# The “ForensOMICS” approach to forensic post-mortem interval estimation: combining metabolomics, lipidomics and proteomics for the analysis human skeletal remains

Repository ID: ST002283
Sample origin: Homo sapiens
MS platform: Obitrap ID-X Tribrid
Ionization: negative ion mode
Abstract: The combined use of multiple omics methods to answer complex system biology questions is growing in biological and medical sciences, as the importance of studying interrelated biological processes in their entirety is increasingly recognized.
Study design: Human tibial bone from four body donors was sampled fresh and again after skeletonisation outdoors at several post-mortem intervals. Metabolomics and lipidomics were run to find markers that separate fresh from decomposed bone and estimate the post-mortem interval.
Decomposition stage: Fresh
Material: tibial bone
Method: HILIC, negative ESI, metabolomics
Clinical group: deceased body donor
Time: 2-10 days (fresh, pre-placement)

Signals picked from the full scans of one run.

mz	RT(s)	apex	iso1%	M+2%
379.247	100	1.0e5	-	-
490.228	100	1.0e5	-	-
418.184	100	1.0e5	-	-
404.168	100	9.0e4	-	-
455.137	100	8.7e4	-	-
487.304	100	8.3e4	-	-
482.038	100	8.3e4	-	-
540.223	100	8.0e4	-	-
582.287	100	7.5e4	-	-
468.206	100	7.4e4	-	-
393.152	100	7.1e4	-	-
385.221	100	7.1e4	-	-
370.171	100	6.8e4	-	-
411.147	100	6.6e4	-	-
373.200	100	6.5e4	-	-
461.190	100	6.4e4	-	-
375.141	100	6.2e4	-	-
448.195	100	6.2e4	-	-
423.199	100	6.0e4	-	-
455.225	100	6.0e4	-	-
909.449	100	5.9e4	-	-
439.074	100	5.9e4	-	-
379.137	100	5.9e4	-	-
383.205	100	5.8e4	-	-
414.111	100	5.8e4	-	-
368.155	100	5.8e4	-	-
382.171	100	5.8e4	-	-
494.182	100	5.7e4	-	-
523.250	100	5.6e4	-	-
393.226	100	5.3e4	-	-
490.207	100	5.0e4	-	-
521.271	100	5.0e4	-	-
405.152	100	4.8e4	-	-
550.260	100	4.7e4	-	-
469.204	100	4.5e4	-	-
407.190	100	4.4e4	-	-
594.286	100	4.3e4	-	-
669.318	100	3.9e4	-	-
376.172	100	3.6e4	-	-
568.271	100	3.5e4	-	-
367.210	101	1.5e5	-	-
396.187	101	1.3e5	29	-
359.221	101	1.3e5	-	-
511.250	101	1.1e5	-	-
434.179	101	9.0e4	-	-
518.222	101	9.0e4	-	-
424.964	101	8.8e4	-	-
513.229	101	8.8e4	-	-
406.184	101	8.3e4	-	-
539.281	101	8.2e4	-	-
485.236	101	8.1e4	-	-
527.245	101	8.1e4	-	-
454.191	101	7.2e4	-	-
497.199	101	7.2e4	-	-
384.187	101	7.1e4	-	-
385.171	101	6.9e4	-	-
553.259	101	6.7e4	-	-
392.168	101	6.7e4	-	-
555.238	101	6.5e4	-	-
710.312	101	6.4e4	-	-
541.260	101	6.4e4	-	-
483.255	101	6.4e4	-	-
471.219	101	6.3e4	-	-
655.339	101	6.2e4	-	-
472.202	101	6.0e4	-	-
436.217	101	5.8e4	-	-
681.355	101	5.8e4	-	-
476.190	101	5.8e4	-	-
439.178	101	5.6e4	-	-
738.378	101	5.3e4	-	-
683.334	101	5.2e4	-	-
566.292	101	5.1e4	-	-
421.183	101	5.1e4	-	-
395.242	101	5.0e4	-	-
419.188	101	4.8e4	-	-
410.166	101	4.6e4	-	-
378.141	101	4.5e4	-	-
786.377	101	4.4e4	-	-
361.126	101	4.4e4	-	-
450.195	101	4.2e4	-	-
479.225	101	4.2e4	-	-
592.268	101	4.0e4	-	-
374.204	101	4.0e4	-	-
432.201	101	3.5e4	-	-
425.163	101	3.5e4	-	-
380.975	101	1.6e5	-	-
373.171	101	1.5e5	-	-
546.953	101	1.3e5	-	-
555.276	101	9.7e4	-	-
494.968	101	9.3e4	-	-
514.322	101	8.9e4	-	-
426.197	101	7.4e4	-	-
368.192	101	7.3e4	-	-
470.223	101	7.2e4	-	-
539.244	101	6.9e4	-	-
412.182	101	6.8e4	-	-
473.198	101	6.7e4	-	-
484.239	101	6.4e4	-	-
601.369	101	5.6e4	-	-
572.263	101	5.5e4	-	-
